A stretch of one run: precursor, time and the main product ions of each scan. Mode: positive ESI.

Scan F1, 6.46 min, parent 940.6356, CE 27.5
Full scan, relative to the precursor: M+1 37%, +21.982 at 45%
Ion m/z  rel. int. (%)
346.3329  100
313.2729  82
62.0603  34
216.0628  11
436.2820  6
487.3550  6
454.2911  6
155.0097  5
346.2928  5
469.3407  4
184.0725  4
315.3395  4
671.5978  3
772.4786  3
314.2773  3
334.1745  3
350.2726  3
244.7346  3

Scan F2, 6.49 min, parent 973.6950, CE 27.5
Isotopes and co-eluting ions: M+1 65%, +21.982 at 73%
Ion m/z  rel. int. (%)
346.3324  100
62.0603  21
469.3419  9
487.3520  9
315.3379  5
347.3355  5
155.0101  4
272.2952  4
104.1067  4
426.2976  4

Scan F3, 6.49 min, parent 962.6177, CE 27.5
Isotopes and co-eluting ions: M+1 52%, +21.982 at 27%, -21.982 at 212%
Ion m/z  rel. int. (%)
466.2921  100
433.2314  97
509.3336  64
476.2727  38
448.2799  24
415.2215  8
184.0733  6
285.2585  6
87.0440  5
445.9253  5
164.0080  5
369.9499  5
104.1069  5
548.8661  5
262.9215  4

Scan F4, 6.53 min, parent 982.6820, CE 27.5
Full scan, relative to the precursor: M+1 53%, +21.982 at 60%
Ion m/z  rel. int. (%)
184.0731  100
104.1069  92
496.3389  70
459.2473  42
460.2510  35
502.2872  21
478.3282  18
503.2883  17
441.2362  9
442.2385  6
443.2526  6
497.3411  5
86.0966  3
444.2541  2
340.2910  2

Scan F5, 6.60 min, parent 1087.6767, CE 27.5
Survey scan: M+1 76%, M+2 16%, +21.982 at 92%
Ion m/z  rel. int. (%)
346.3323  100
62.0602  21
104.1064  4
521.7767  3
243.1811  3
346.2924  3
142.0257  3
160.9466  2
156.8876  2
140.1732  2
51.9918  2

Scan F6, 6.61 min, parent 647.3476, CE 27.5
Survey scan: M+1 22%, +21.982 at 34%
Ion m/z  rel. int. (%)
549.3709  100
261.1263  43
184.0733  16
243.1144  11
159.0580  11
289.2527  8
184.0966  7
342.3076  7
467.2396  6
183.0416  6
95.0855  3
114.0372  3
61.0409  3
261.1518  3
286.9897  3
142.0863  3
341.3050  3
549.2854  2

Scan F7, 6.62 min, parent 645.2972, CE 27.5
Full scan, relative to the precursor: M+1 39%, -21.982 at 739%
Ion m/z  rel. int. (%)
465.2343  100
286.9895  46
645.3000  9
89.0596  5
341.3048  4
133.0859  3

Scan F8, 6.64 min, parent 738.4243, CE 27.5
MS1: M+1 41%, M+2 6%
Ion m/z  rel. int. (%)
102.1276  100
60.0810  2

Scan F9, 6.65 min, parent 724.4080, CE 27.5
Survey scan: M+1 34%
Ion m/z  rel. int. (%)
88.1120  100

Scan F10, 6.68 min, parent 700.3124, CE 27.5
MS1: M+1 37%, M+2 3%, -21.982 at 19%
Ion m/z  rel. int. (%)
659.2858  100
660.2891  4
700.3139  3
584.2489  2
583.2513  2

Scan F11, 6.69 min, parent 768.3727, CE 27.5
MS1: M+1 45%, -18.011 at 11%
Ion m/z  rel. int. (%)
132.0766  100
90.0549  7
132.1017  4
184.0730  2

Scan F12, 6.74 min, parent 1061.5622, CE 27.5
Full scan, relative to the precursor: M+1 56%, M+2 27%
Ion m/z  rel. int. (%)
425.2644  100
659.2863  45
104.1067  10
572.1168  3
534.2267  3
557.3624  3
125.0918  3
217.9964  3

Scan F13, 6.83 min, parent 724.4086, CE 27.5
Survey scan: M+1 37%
Ion m/z  rel. int. (%)
88.1120  100
59.0493  3

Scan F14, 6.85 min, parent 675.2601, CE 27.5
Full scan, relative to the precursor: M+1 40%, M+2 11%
Ion m/z  rel. int. (%)
184.0729  100
675.2578  26
584.2658  19
577.3949  18
505.4049  18
162.0137  16
187.9023  16
104.1072  16
351.7946  16
340.1240  15
302.2525  15
97.9104  14

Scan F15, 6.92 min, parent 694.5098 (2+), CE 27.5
Ion m/z  rel. int. (%)
307.2625  100
184.0730  98
87.0440  20
89.0596  18
133.0856  14
59.0493  7
91.8095  6
95.0855  3
307.2265  3
81.0697  2
177.1119  2

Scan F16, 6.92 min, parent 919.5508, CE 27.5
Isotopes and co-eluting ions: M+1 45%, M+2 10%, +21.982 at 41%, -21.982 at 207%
Ion m/z  rel. int. (%)
482.2608  100
421.2079  58
167.9791  20
184.0730  4
708.3255  3
647.7909  3
104.1069  3
427.4500  3

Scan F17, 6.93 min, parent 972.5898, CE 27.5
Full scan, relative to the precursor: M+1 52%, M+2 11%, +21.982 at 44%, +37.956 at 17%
Ion m/z  rel. int. (%)
535.3004  100
417.2364  70
195.0028  41
176.9923  11
341.3043  10
399.2267  10
443.2499  9
430.1302  8
460.2807  8
597.2461  7
354.8371  7
722.9189  7
145.9366  7

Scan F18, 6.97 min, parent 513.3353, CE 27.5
Ion m/z  rel. int. (%)
341.3042  100
306.2420  20
155.0100  13
495.3245  8
235.2048  7
95.0853  5
383.2715  5
57.0702  4
71.0855  4
109.1009  4
81.0697  4
85.1011  4
173.0207  3
149.0746  3
83.0855  3
111.1165  3
97.1010  3
98.9842  3

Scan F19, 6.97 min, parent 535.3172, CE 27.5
Ion m/z  rel. int. (%)
535.3149  100
195.0027  30
341.3045  17
176.9919  14
104.1067  6
443.2517  5
517.3005  3
405.2542  3
269.0377  3
461.2562  3
105.1101  2
299.0606  2
184.0730  1
494.2199  1
476.2242  1
86.0963  1
89.0599  1
381.2979  1

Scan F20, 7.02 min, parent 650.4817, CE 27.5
Ion m/z  rel. int. (%)
184.0730  100
307.2626  35
552.3895  18
261.1263  9
89.0596  6
262.1289  5
133.0857  4
109.1011  3
86.0962  2
95.0854  2

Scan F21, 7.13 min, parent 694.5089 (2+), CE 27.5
Ion m/z  rel. int. (%)
307.2624  100
184.0726  55
89.0596  37
87.0441  33
133.0856  23
99.0439  19
91.8124  7
133.1015  6
91.8074  6
245.2249  6
59.0494  6
627.4626  5
341.3033  5
1205.9214  5
407.5942  5
118.6170  5
1137.8971  4
239.1797  4

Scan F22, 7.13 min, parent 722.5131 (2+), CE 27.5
Ion m/z  rel. int. (%)
87.0439  100
59.0494  37
184.0732  15
117.0909  8
104.1065  6
1433.1622  5
267.2275  5
158.2827  4
307.7375  4
175.1334  4
907.6028  4
1409.9456  4
115.5880  4
96.7761  4
793.9721  4
155.6520  3
68.0528  3
139.2943  3

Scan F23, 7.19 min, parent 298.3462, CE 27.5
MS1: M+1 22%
Ion m/z  rel. int. (%)
298.3460  100
298.2755  1

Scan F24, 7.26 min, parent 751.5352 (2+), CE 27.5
Ion m/z  rel. int. (%)
87.0440  100
59.0494  33
117.0910  23
184.0734  6
347.4926  4
175.1326  3
91.8114  3
293.1075  3
138.1388  3
66.3193  3
78.1614  3
82.0629  3
104.6654  3
89.1762  3
61.4414  3
66.4119  3

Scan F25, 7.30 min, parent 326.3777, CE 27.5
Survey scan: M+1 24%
Ion m/z  rel. int. (%)
326.3773  100
98.9841  18
174.9917  4
285.3339  2
164.9296  1
136.0616  1
284.3315  1
206.0537  1

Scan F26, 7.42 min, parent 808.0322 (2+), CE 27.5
Ion m/z  rel. int. (%)
104.1068  100
487.2785  68
546.3520  42
488.2821  11
184.0731  10
86.0963  9
547.3562  7
146.9815  5
105.1103  3
54.1418  3

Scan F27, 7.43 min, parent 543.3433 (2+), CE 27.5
Ion m/z  rel. int. (%)
104.1068  100
506.3609  10
86.0963  9
543.3441  9
184.0732  8
105.1102  5
341.3050  5
513.8071  5
514.3077  5
507.3618  3
240.0984  3
477.2296  2
506.2913  2

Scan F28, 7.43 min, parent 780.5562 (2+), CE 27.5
Ion m/z  rel. int. (%)
87.0440  100
59.0494  31
104.1069  16
117.0908  13
184.0726  13
1096.8739  4
1086.4886  4
293.1471  4
746.8328  4
316.3946  3
683.8240  3
175.1333  3
80.4379  3
211.4541  3
217.2830  3
217.5391  3
75.9236  3
95.1797  3

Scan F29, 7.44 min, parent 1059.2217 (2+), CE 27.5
Ion m/z  rel. int. (%)
104.1068  100
184.0730  26
524.3705  23
487.2780  14
546.3510  14
86.0963  9
525.3707  5
506.3593  5
547.3536  4
105.1101  4
91.8117  3

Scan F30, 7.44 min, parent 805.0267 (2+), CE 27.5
Ion m/z  rel. int. (%)
104.1068  100
543.3447  6
86.0964  6
184.0733  4
543.8448  4
105.1102  4
506.3611  3

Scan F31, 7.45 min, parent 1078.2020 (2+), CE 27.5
Ion m/z  rel. int. (%)
104.1069  100
546.3546  21
487.2786  14
503.2545  14
562.3287  14
184.0726  13
86.0963  10
524.3723  8
105.1104  6
547.3541  4
91.8085  3
414.4630  2
471.3904  2

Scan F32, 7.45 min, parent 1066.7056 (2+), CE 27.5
Ion m/z  rel. int. (%)
104.1068  100
543.3448  8
86.0964  5
105.1102  4
91.8102  4
538.3851  3
184.0734  3
543.8428  3

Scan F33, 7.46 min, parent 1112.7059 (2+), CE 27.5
Ion m/z  rel. int. (%)
104.1068  100
546.3536  48
487.2794  32
547.3539  9
86.0963  8
105.1103  5
488.2799  5
1303.8228  3
184.0730  3
1054.2164  3
327.1285  3
586.3998  3
1388.1649  3
554.6686  2
453.7372  2
191.6349  2

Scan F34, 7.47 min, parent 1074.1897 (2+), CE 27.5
Ion m/z  rel. int. (%)
104.1068  100
184.0730  57
524.3703  43
86.0962  12
550.3865  9
506.3576  9
105.1105  8
378.9876  7
91.8114  6
525.3732  5
547.3532  3
490.2896  3
548.3558  2
549.3602  2
701.2714  2
488.2794  2

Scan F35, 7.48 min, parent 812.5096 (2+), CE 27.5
Ion m/z  rel. int. (%)
104.1068  100
184.0732  95
524.3730  29
86.0963  18
506.3579  12
91.8089  11
378.9881  5
197.0806  3
662.7295  3
60.0811  3
525.3777  3
701.2738  3
1442.3811  3
1535.0486  3
1332.1906  3
87.6856  3
238.1054  3
204.2375  3

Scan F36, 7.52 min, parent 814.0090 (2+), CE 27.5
Ion m/z  rel. int. (%)
184.0729  100
104.1068  88
524.3698  28
506.3600  9
86.0963  9
580.2924  5
525.3701  3
105.1106  3
91.8081  3
884.8014  3
385.3699  2
1415.9938  2
994.3036  2
988.8577  2
609.2499  2

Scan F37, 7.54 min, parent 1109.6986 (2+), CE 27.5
Ion m/z  rel. int. (%)
104.1068  100
487.2752  34
546.3498  18
86.0962  6
488.2836  5
2073.8872  5
1102.9778  5
674.4789  4
952.2191  4
146.9816  4
96.9235  4
425.4801  4
102.2027  4
135.5111  4
91.8086  4
334.9960  4
63.0858  4
122.0140  4

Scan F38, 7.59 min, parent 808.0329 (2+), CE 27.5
Ion m/z  rel. int. (%)
104.1068  100
487.2788  73
546.3524  45
184.0733  19
488.2838  17
547.3563  13
86.0963  12
146.9815  7
54.1418  2
91.8105  2

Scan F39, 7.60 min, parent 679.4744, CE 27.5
Ion m/z  rel. int. (%)
184.0730  100
104.1068  61
524.3704  39
506.3638  11
185.0777  6
86.0962  4

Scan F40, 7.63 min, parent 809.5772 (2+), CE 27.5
Ion m/z  rel. int. (%)
87.0440  100
184.0730  61
59.0494  31
104.1067  20
117.0907  14
309.2770  13
487.2806  4
89.0594  4
489.0820  4
175.1330  3
780.8384  3
73.8603  3
237.1191  3
328.8432  3
82.3590  3
413.1686  3
73.6221  3
84.9899  2

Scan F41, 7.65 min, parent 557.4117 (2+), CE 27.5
Ion m/z  rel. int. (%)
89.0596  100
133.0859  60
177.1120  26
57.0701  20
85.1011  11
73.0650  8
146.0926  7
91.8111  6
221.1369  6
891.0770  6
102.0672  6
87.0438  6
364.5045  5
212.5324  5
448.8452  5
466.8005  5
71.0855  5
738.5051  5

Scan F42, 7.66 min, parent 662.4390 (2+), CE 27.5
Ion m/z  rel. int. (%)
184.0730  100
104.1070  13
662.4418  10
341.3043  10
91.8107  4
557.0304  3
86.0963  2
843.2679  2
117.2327  2
986.9647  2
303.4389  2
876.2604  2

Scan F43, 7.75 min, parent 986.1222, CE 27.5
Ion m/z  rel. int. (%)
461.2628  100
504.3051  47
443.2523  22
462.2665  19
505.3084  11
341.3039  5
444.2553  4
120.9660  3
145.9974  3
164.0082  2
56.0335  2

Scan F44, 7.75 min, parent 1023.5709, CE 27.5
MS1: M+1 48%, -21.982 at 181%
Ion m/z  rel. int. (%)
542.2613  100
481.2057  35
604.2072  19
461.2616  9
901.4542  8
462.2745  6
563.5273  4
130.1738  4
53.9691  3

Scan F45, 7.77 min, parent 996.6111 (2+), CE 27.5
Ion m/z  rel. int. (%)
526.2894  100
461.2619  81
504.3058  67
527.2913  25
443.2523  18
462.2644  17
465.2340  16
341.3049  8
505.3103  7
91.8081  7
1826.5133  6
184.0729  6
1036.6522  5
1725.1320  5
924.7932  5
520.5706  5
120.0456  4
136.0969  4

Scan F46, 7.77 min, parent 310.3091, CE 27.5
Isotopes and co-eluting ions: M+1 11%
Ion m/z  rel. int. (%)
310.3097  100
136.0613  6

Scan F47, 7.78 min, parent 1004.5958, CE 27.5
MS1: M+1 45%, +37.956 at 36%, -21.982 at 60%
Ion m/z  rel. int. (%)
104.1068  100
184.0730  96
524.3702  71
461.2648  39
526.2905  16
341.3042  9
506.3573  8
520.2737  7
504.3039  7
901.4572  5
669.6451  5
519.7386  5
921.2319  5
630.6249  5
314.0059  5
459.7164  4
392.2787  4

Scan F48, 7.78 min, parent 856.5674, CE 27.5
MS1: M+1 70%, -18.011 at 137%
Ion m/z  rel. int. (%)
184.0731  100
86.0964  3

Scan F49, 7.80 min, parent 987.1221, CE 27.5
Ion m/z  rel. int. (%)
461.2630  100
462.2663  88
505.3088  41
504.3050  39
443.2527  21
444.2558  20
463.2696  12
506.3122  6
341.3035  6
342.3075  5
120.9660  5
145.9975  5
164.0079  3
195.0027  3
445.2582  2

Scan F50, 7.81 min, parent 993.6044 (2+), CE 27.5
Ion m/z  rel. int. (%)
504.3051  100
461.2634  91
341.3038  35
505.3119  20
443.2547  18
418.8681  13
798.5079  12
1570.1309  11
225.1637  10
589.4579  9
106.5025  9
264.1834  9
130.9367  9
86.4134  9
72.7279  9
202.7344  8
62.0603  8
58.2025  7

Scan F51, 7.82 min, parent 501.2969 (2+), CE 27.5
Ion m/z  rel. int. (%)
62.0603  100
91.8109  47
613.2206  25
879.4785  24
477.2289  22
102.1278  16
85.0281  14
341.3027  12
155.0289  12
104.8441  10
145.5147  9
57.2818  8
51.8449  8
63.1992  7

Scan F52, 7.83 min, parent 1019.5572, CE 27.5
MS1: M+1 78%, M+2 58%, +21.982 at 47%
Ion m/z  rel. int. (%)
271.9820  100
538.2477  53
341.3049  35
184.0730  14
104.1069  12
465.2328  11
461.2593  10
751.0836  9
631.0001  8
160.0568  8
268.0750  8
93.9520  6
50.0640  6

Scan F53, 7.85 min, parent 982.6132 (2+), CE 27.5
Ion m/z  rel. int. (%)
341.3047  100
91.8096  78
62.0603  25
687.2545  23
780.3229  20
219.7782  20
1154.6052  19
138.6837  19
1122.7198  18
222.9162  17
396.3546  17
818.8920  17
86.3366  17
283.4578  17
89.3343  16
210.5182  16
394.2155  15
54.0761  15

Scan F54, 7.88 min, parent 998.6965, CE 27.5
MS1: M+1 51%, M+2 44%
Ion m/z  rel. int. (%)
309.2780  100
215.1275  67
461.2653  10
259.1527  7
504.3062  5
241.1445  5
89.0592  5
147.9399  4
274.9157  4
365.9956  4
210.1390  4
160.8460  4

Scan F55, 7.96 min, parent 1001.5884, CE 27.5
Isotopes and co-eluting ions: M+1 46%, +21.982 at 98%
Ion m/z  rel. int. (%)
687.4835  100
606.0731  79
126.0812  71
104.1068  70

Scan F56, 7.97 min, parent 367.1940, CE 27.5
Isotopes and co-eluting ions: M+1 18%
Ion m/z  rel. int. (%)
367.1939  100
197.0595  2
56.9649  2
127.1519  2
244.7576  2
59.0494  2
109.1006  2
244.7328  1
102.1278  1
201.1342  1

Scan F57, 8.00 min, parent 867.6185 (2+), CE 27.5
Ion m/z  rel. int. (%)
87.0440  100
59.0495  33
117.0907  17
184.0730  11
956.0250  6
1542.1780  6
687.6767  5
99.3618  5
381.8730  5
57.0337  5
250.6528  5
275.2704  5
328.6323  5
77.5202  5
157.2195  5
326.5532  5
91.8073  4
89.0508  4

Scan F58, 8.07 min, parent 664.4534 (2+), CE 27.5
Ion m/z  rel. int. (%)
184.0729  100
566.4061  13
91.8122  3
562.7326  2
91.8073  2
163.8416  2
608.8422  2
196.6377  2
155.9862  2
302.0913  2
505.0043  2

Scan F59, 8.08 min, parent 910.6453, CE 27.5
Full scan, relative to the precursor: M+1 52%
Ion m/z  rel. int. (%)
309.2781  100
215.1276  63
259.1541  4
303.1808  4
353.3023  3
89.0593  3
310.2772  3
469.9320  3
430.1525  2
220.9253  2

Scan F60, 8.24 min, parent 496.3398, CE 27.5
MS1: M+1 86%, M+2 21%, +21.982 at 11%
Ion m/z  rel. int. (%)
184.0731  100
104.1069  75
89.0596  27
133.0857  21
496.3359  18
355.3197  11
283.1745  9
86.0964  8
58.0654  5
478.3300  5
177.1113  4
71.0857  3
313.2729  2
127.9939  2
225.8895  2

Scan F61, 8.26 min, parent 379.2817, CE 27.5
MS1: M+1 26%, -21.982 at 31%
Ion m/z  rel. int. (%)
379.2816  100
227.8556  11
91.8127  10
206.3809  9
115.2050  9
158.6886  8
221.5801  8
227.3257  8
80.7887  7
51.8061  7
70.1691  7
51.9270  7
55.7596  7
62.3718  6
60.8750  6
54.2037  6

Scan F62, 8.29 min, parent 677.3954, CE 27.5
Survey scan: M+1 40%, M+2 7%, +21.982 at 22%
Ion m/z  rel. int. (%)
579.4175  100
261.1262  84
184.0730  44
184.0966  12
183.0415  8
359.1036  7
159.0582  7
175.0528  4
243.1152  3
579.3239  3
95.0856  2
469.1149  2
426.8207  2
413.0807  2
348.3175  2
492.5190  2
331.3964  2
495.0993  2

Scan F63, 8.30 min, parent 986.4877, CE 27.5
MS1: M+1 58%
Ion m/z  rel. int. (%)
102.1276  100
60.0812  3

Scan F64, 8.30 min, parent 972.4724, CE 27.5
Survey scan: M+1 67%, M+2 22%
Ion m/z  rel. int. (%)
88.1120  100

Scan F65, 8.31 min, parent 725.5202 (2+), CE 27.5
Ion m/z  rel. int. (%)
89.0595  100
133.0858  82
177.1122  20
87.0441  15
73.0648  13
71.0856  11
57.0701  9
155.0984  8
85.1013  8
1240.5243  8
1435.5452  8
104.1067  8
184.0724  7
1140.3293  7
183.9476  6
426.2471  6
89.3290  6
128.9870  6

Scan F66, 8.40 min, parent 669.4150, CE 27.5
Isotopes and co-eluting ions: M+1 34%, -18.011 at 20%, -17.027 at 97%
Ion m/z  rel. int. (%)
669.4170  100
525.3365  8
535.4109  8
319.9330  7
404.4678  7
551.1406  7
270.0793  7

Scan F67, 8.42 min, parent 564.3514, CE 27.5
Ion m/z  rel. int. (%)
309.2779  100
89.0595  6
564.3503  6
133.0856  4

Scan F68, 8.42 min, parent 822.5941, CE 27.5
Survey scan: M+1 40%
Ion m/z  rel. int. (%)
309.2778  100
184.0729  75
215.1273  65
259.1535  7
197.1173  4
199.1328  3
303.1803  3
349.2104  2

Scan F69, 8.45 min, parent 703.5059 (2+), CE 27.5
Ion m/z  rel. int. (%)
184.0730  100
89.0595  74
133.0857  54
177.1121  19
71.0856  16
87.0441  8
185.0769  7
57.0702  7
91.8102  6
632.1828  5
124.0810  4
470.6008  4
117.0909  4
108.0235  4
85.1009  4
1086.3651  4
600.2008  4
107.0697  4

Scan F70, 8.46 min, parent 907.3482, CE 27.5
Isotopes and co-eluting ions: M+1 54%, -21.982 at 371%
Ion m/z  rel. int. (%)
907.3490  100
184.0732  17
260.7890  4
363.4008  4
83.9172  4
280.3012  3

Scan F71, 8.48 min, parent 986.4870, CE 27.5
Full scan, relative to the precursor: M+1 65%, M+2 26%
Ion m/z  rel. int. (%)
102.1276  100
60.0810  4

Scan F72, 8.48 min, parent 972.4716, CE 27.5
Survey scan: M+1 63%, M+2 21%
Ion m/z  rel. int. (%)
88.1120  100

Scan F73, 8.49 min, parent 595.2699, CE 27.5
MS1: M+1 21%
Ion m/z  rel. int. (%)
510.2923  100
449.2401  91
167.9795  44
184.0735  40
510.3611  4
520.1977  4
304.3345  4
153.1810  3
118.0720  3
193.0773  3

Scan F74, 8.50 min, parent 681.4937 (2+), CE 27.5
Ion m/z  rel. int. (%)
89.0596  100
133.0857  56
177.1120  33
87.0440  18
117.0909  15
57.0702  15
59.0494  14
71.0857  8
85.1011  8
124.0807  5
221.1389  5
155.0984  5
73.0648  5
164.0512  4
906.0545  4
944.4720  4
310.2812  4
220.0152  4

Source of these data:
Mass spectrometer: Thermo Q Exactive Orbitrap
Study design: Heart lipidomics of wild type and CHCHD10 S55L heterozygous knock-in mice fed a control or high fat diet from in utero until 75 days. The study tests how high fat diet alters the heart lipid profile in mutant versus wild type mice.
Method: positive mode
Run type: pooled QC
Sample: chromatography: Reversed phase; Imtakt Cadenza CD-C18 (150 x 2.1mm, 3um); genotype: WT; sample source: Heart
Project: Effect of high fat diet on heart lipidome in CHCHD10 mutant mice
